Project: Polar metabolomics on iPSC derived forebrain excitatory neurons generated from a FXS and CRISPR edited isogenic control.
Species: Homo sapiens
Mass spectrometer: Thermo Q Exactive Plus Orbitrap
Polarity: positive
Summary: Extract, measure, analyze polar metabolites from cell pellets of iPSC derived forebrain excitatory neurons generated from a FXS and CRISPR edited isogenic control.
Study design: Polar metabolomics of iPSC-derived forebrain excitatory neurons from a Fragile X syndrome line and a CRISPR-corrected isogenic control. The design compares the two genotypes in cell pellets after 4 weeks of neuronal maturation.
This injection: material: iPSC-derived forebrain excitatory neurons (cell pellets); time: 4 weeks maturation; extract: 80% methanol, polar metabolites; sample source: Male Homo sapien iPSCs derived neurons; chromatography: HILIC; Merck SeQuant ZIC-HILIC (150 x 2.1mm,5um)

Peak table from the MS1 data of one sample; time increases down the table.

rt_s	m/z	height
274	258.133	6.5e4
274	187.098	6.2e4
274	185.128	6.1e4
274	245.149	5.6e4
274	131.082	5.4e4
274	176.082	4.7e4
274	141.051	4.7e4
274	201.160	4.5e4
274	187.144	3.3e4
275	72.045	6.4e4
275	304.074	4.9e4
275	200.128	4.5e4
275	272.185	3.5e4
277	264.082	2.4e5
277	475.169	8.2e4
277	246.114	5.7e4
277	89.108	4.8e4
277	483.192	4.2e4
278	149.082	1.8e5
278	160.097	1.8e5
278	221.115	1.5e5
278	153.077	7.7e4
278	220.083	6.7e4
278	220.097	5.3e4
278	149.071	5.1e4
278	324.091	4.7e4
278	188.107	4.0e4
278	220.012	3.6e4
279	90.055	3.8e5
279	99.056	2.9e5
279	158.096	2.6e5
279	220.129	2.2e5
279	227.085	2.0e5
279	184.108	5.3e4
279	244.118	4.9e4
279	207.017	4.0e4
281	405.199	1.2e5
281	116.107	1.0e5
281	328.139	9.7e4
281	104.111	9.4e4
